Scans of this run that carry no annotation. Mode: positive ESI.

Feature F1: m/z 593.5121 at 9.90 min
m/z:71.0883 | y:0.153 / m/z:85.1037 | y:0.346 / m/z:87.0465 | y:0.137 / m/z:89.0623 | y:1.000 / m/z:97.1039 | y:0.106 / m/z:113.1354 | y:0.108 / m/z:117.0937 | y:0.113 / m/z:127.1511 | y:0.126 / m/z:131.1096 | y:0.303 / m/z:141.1672 | y:0.123 / m/z:147.1051 | y:0.288 / m/z:197.2308 | y:0.190 / m/z:285.2850 | y:0.410 / m/z:343.3283 | y:0.361

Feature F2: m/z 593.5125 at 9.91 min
m/z:71.0886 | y:0.164 / m/z:85.1038 | y:0.371 / m/z:87.0467 | y:0.146 / m/z:89.0622 | y:1.000 / m/z:99.1196 | y:0.093 / m/z:113.1349 | y:0.095 / m/z:117.0940 | y:0.119 / m/z:127.1510 | y:0.117 / m/z:131.1095 | y:0.299 / m/z:141.1672 | y:0.116 / m/z:147.1049 | y:0.283 / m/z:197.2310 | y:0.169 / m/z:285.2851 | y:0.375 / m/z:343.3282 | y:0.295

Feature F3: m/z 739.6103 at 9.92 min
m/z:85.1039 | y:0.267 / m/z:89.0624 | y:0.996 / m/z:99.1195 | y:0.132 / m/z:113.1351 | y:0.165 / m/z:117.0939 | y:0.228 / m/z:127.1510 | y:0.139 / m/z:131.1097 | y:0.485 / m/z:147.1050 | y:0.396 / m/z:169.1991 | y:0.344 / m/z:213.2262 | y:0.180 / m/z:257.2534 | y:1.000 / m/z:258.2569 | y:0.193 / m/z:315.2967 | y:0.875 / m/z:316.3000 | y:0.190

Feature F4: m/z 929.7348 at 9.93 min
m/z:85.1039 | y:0.300 / m/z:89.0625 | y:0.516 / m/z:99.1196 | y:0.212 / m/z:113.1352 | y:0.296 / m/z:117.0936 | y:0.595 / m/z:127.1510 | y:0.208 / m/z:133.0890 | y:0.485 / m/z:169.1989 | y:1.000 / m/z:175.1368 | y:0.311 / m/z:177.1163 | y:0.401 / m/z:213.2262 | y:0.863 / m/z:221.1435 | y:0.341 / m/z:257.2534 | y:0.619 / m/z:301.2806 | y:0.965

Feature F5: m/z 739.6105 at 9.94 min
m/z:85.1039 | y:0.281 / m/z:89.0625 | y:1.000 / m/z:99.1196 | y:0.134 / m/z:113.1354 | y:0.162 / m/z:117.0938 | y:0.186 / m/z:131.1097 | y:0.438 / m/z:147.1049 | y:0.338 / m/z:169.1991 | y:0.291 / m/z:213.2264 | y:0.145 / m/z:257.2536 | y:0.825 / m/z:258.2571 | y:0.160 / m/z:285.2854 | y:0.127 / m/z:315.2969 | y:0.727 / m/z:316.3002 | y:0.154

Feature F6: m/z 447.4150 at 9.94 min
m/z:59.0536 | y:0.057 / m/z:71.0883 | y:0.394 / m/z:83.0881 | y:0.048 / m/z:85.1039 | y:1.000 / m/z:86.1078 | y:0.056 / m/z:97.1051 | y:0.051 / m/z:99.1189 | y:0.133 / m/z:113.1358 | y:0.079 / m/z:117.0934 | y:0.129 / m/z:127.1508 | y:0.063 / m/z:141.1660 | y:0.064 / m/z:155.1839 | y:0.065 / m/z:197.2310 | y:0.084 / m/z:313.3154 | y:0.047

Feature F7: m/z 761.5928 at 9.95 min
m/z:761.5933 | y:1.000 / m/z:761.9619 | y:0.014 / m/z:762.0569 | y:0.007

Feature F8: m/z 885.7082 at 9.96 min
m/z:85.1039 | y:0.138 / m/z:89.0624 | y:0.433 / m/z:113.1353 | y:0.124 / m/z:117.0938 | y:0.179 / m/z:131.1098 | y:0.221 / m/z:169.1990 | y:0.369 / m/z:175.1368 | y:0.119 / m/z:177.1160 | y:0.393 / m/z:213.2262 | y:0.260 / m/z:235.1592 | y:0.118 / m/z:257.2534 | y:1.000 / m/z:258.2568 | y:0.191 / m/z:301.2805 | y:0.200 / m/z:403.3512 | y:0.116

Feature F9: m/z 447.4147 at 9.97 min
m/z:59.0541 | y:0.069 / m/z:71.0884 | y:0.506 / m/z:83.0886 | y:0.050 / m/z:85.1038 | y:1.000 / m/z:86.1075 | y:0.084 / m/z:97.1034 | y:0.057 / m/z:99.1196 | y:0.122 / m/z:111.1195 | y:0.055 / m/z:113.1351 | y:0.075 / m/z:117.0940 | y:0.110 / m/z:127.1509 | y:0.073 / m/z:141.1680 | y:0.093 / m/z:155.1832 | y:0.058 / m/z:197.2301 | y:0.079

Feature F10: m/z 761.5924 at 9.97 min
m/z:761.5932 | y:1.000 / m/z:761.9614 | y:0.015 / m/z:762.0571 | y:0.008

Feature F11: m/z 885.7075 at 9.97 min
m/z:85.1038 | y:0.150 / m/z:89.0623 | y:0.456 / m/z:113.1353 | y:0.141 / m/z:117.0937 | y:0.178 / m/z:131.1096 | y:0.225 / m/z:169.1991 | y:0.381 / m/z:175.1369 | y:0.122 / m/z:177.1162 | y:0.419 / m/z:213.2262 | y:0.254 / m/z:235.1591 | y:0.118 / m/z:257.2534 | y:1.000 / m/z:258.2568 | y:0.186 / m/z:301.2807 | y:0.196 / m/z:403.3513 | y:0.112

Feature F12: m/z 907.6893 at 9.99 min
m/z:907.6899 | y:1.000

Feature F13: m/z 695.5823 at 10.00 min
m/z:85.1038 | y:0.668 / m/z:89.0623 | y:0.403 / m/z:99.1191 | y:0.313 / m/z:113.1352 | y:0.363 / m/z:117.0941 | y:0.515 / m/z:127.1510 | y:0.498 / m/z:133.0892 | y:0.303 / m/z:141.1671 | y:0.448 / m/z:169.1988 | y:0.345 / m/z:197.2306 | y:1.000 / m/z:241.2577 | y:0.509 / m/z:271.2693 | y:0.434 / m/z:285.2853 | y:0.277 / m/z:329.3126 | y:0.839

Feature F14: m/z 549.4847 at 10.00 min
m/z:71.0886 | y:0.434 / m/z:85.1038 | y:1.000 / m/z:87.0828 | y:0.206 / m/z:97.1034 | y:0.228 / m/z:99.1196 | y:0.256 / m/z:103.0781 | y:0.472 / m/z:113.1351 | y:0.294 / m/z:117.0939 | y:0.257 / m/z:127.1514 | y:0.396 / m/z:141.1670 | y:0.368 / m/z:155.1830 | y:0.261 / m/z:197.2309 | y:0.792 / m/z:241.2576 | y:0.300 / m/z:299.3009 | y:0.585

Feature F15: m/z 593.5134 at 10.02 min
m/z:59.0537 | y:0.091 / m/z:71.0884 | y:0.437 / m/z:85.1039 | y:1.000 / m/z:99.1195 | y:0.245 / m/z:111.1199 | y:0.075 / m/z:113.1353 | y:0.289 / m/z:117.0940 | y:0.672 / m/z:127.1512 | y:0.195 / m/z:169.1992 | y:0.417 / m/z:175.1372 | y:0.130 / m/z:227.2423 | y:0.408 / m/z:228.2456 | y:0.075 / m/z:285.2856 | y:0.470 / m/z:286.2889 | y:0.091

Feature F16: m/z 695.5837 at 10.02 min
m/z:85.1040 | y:0.663 / m/z:89.0623 | y:0.439 / m/z:99.1197 | y:0.332 / m/z:113.1354 | y:0.417 / m/z:117.0939 | y:0.462 / m/z:127.1509 | y:0.483 / m/z:133.0890 | y:0.325 / m/z:141.1669 | y:0.444 / m/z:169.1992 | y:0.346 / m/z:175.1373 | y:0.280 / m/z:197.2310 | y:1.000 / m/z:241.2581 | y:0.534 / m/z:271.2696 | y:0.421 / m/z:329.3129 | y:0.840

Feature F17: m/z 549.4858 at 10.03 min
m/z:71.0887 | y:0.391 / m/z:85.1039 | y:1.000 / m/z:87.0830 | y:0.166 / m/z:97.1039 | y:0.202 / m/z:99.1194 | y:0.274 / m/z:103.0782 | y:0.461 / m/z:113.1353 | y:0.312 / m/z:117.0939 | y:0.179 / m/z:127.1515 | y:0.357 / m/z:141.1671 | y:0.357 / m/z:155.1833 | y:0.229 / m/z:197.2311 | y:0.763 / m/z:241.2574 | y:0.239 / m/z:299.3019 | y:0.547

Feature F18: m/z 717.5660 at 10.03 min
m/z:717.5663 | y:1.000 / m/z:717.9233 | y:0.006

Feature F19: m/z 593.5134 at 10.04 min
m/z:59.0537 | y:0.092 / m/z:71.0883 | y:0.469 / m/z:85.1039 | y:1.000 / m/z:86.1073 | y:0.075 / m/z:97.1037 | y:0.067 / m/z:99.1196 | y:0.274 / m/z:113.1352 | y:0.297 / m/z:117.0939 | y:0.644 / m/z:127.1511 | y:0.199 / m/z:169.1993 | y:0.397 / m/z:175.1371 | y:0.112 / m/z:227.2425 | y:0.384 / m/z:285.2857 | y:0.436 / m/z:286.2886 | y:0.082

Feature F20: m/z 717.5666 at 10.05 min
m/z:717.5666 | y:1.000 / m/z:717.9241 | y:0.009

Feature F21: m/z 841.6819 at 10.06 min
m/z:85.1039 | y:0.288 / m/z:89.0625 | y:0.244 / m/z:99.1196 | y:0.214 / m/z:113.1353 | y:0.282 / m/z:117.0939 | y:0.300 / m/z:127.1512 | y:0.213 / m/z:133.0891 | y:0.216 / m/z:169.1992 | y:1.000 / m/z:175.1371 | y:0.264 / m/z:213.2264 | y:0.854 / m/z:257.2538 | y:0.288 / m/z:301.2811 | y:0.945 / m/z:302.2843 | y:0.194 / m/z:359.3246 | y:0.214

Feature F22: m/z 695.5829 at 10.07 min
m/z:71.0884 | y:0.283 / m/z:85.1038 | y:0.661 / m/z:87.0832 | y:0.190 / m/z:99.1195 | y:0.350 / m/z:103.0780 | y:0.442 / m/z:113.1352 | y:0.438 / m/z:117.0938 | y:0.323 / m/z:127.1510 | y:0.370 / m/z:169.1990 | y:0.876 / m/z:197.2309 | y:0.336 / m/z:213.2261 | y:0.557 / m/z:271.2690 | y:1.000 / m/z:272.2728 | y:0.201 / m/z:329.3125 | y:0.544

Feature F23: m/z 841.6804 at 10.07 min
m/z:85.1039 | y:0.319 / m/z:89.0624 | y:0.318 / m/z:99.1194 | y:0.226 / m/z:113.1352 | y:0.316 / m/z:117.0938 | y:0.342 / m/z:127.1510 | y:0.245 / m/z:133.0890 | y:0.263 / m/z:169.1990 | y:1.000 / m/z:175.1370 | y:0.298 / m/z:213.2261 | y:0.863 / m/z:257.2533 | y:0.282 / m/z:301.2806 | y:0.925 / m/z:302.2840 | y:0.195 / m/z:359.3239 | y:0.197

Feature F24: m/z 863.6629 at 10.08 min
m/z:863.6633 | y:1.000 / m/z:864.0565 | y:0.005

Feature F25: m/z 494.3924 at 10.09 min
m/z:71.0867 | y:0.043 / m/z:85.1043 | y:0.078 / m/z:87.0452 | y:0.073 / m/z:89.0624 | y:0.487 / m/z:109.0786 | y:0.044 / m/z:117.0932 | y:0.119 / m/z:131.0711 | y:0.042 / m/z:133.0887 | y:1.000 / m/z:134.0932 | y:0.074 / m/z:175.0996 | y:0.036 / m/z:175.1347 | y:0.041 / m/z:177.1157 | y:0.188 / m/z:221.1447 | y:0.050 / m/z:279.1864 | y:0.045

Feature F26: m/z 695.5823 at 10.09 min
m/z:71.0882 | y:0.211 / m/z:85.1037 | y:0.509 / m/z:87.0831 | y:0.175 / m/z:99.1192 | y:0.276 / m/z:103.0779 | y:0.399 / m/z:113.1351 | y:0.343 / m/z:117.0936 | y:0.190 / m/z:127.1509 | y:0.246 / m/z:169.1988 | y:0.862 / m/z:170.2026 | y:0.116 / m/z:213.2258 | y:0.561 / m/z:271.2690 | y:1.000 / m/z:272.2726 | y:0.195 / m/z:329.3123 | y:0.351

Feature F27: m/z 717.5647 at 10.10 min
m/z:717.5651 | y:1.000 / m/z:717.9225 | y:0.015 / m/z:718.0149 | y:0.008

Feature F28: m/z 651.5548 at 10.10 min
m/z:85.1038 | y:0.310 / m/z:87.0465 | y:0.130 / m/z:89.0621 | y:1.000 / m/z:113.1351 | y:0.129 / m/z:117.0934 | y:0.176 / m/z:127.1503 | y:0.135 / m/z:131.1095 | y:0.407 / m/z:141.1666 | y:0.152 / m/z:147.1045 | y:0.364 / m/z:197.2304 | y:0.251 / m/z:285.2849 | y:0.677 / m/z:286.2883 | y:0.139 / m/z:343.3282 | y:0.544 / m/z:344.3310 | y:0.139

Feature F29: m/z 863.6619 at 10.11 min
m/z:863.6624 | y:1.000

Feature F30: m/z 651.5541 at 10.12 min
m/z:71.0881 | y:0.129 / m/z:85.1036 | y:0.318 / m/z:87.0464 | y:0.117 / m/z:89.0621 | y:1.000 / m/z:99.1190 | y:0.110 / m/z:117.0936 | y:0.139 / m/z:127.1507 | y:0.127 / m/z:131.1093 | y:0.348 / m/z:141.1665 | y:0.136 / m/z:147.1048 | y:0.325 / m/z:197.2305 | y:0.212 / m/z:285.2843 | y:0.524 / m/z:343.3278 | y:0.442 / m/z:344.3309 | y:0.114

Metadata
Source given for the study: food metagenome
MS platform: maXis
Run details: method: C18 RP-UHPLC, positive mode, maXis Impact; extract: ethanol
Data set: GFOP - Food - Plate8 normalLQ
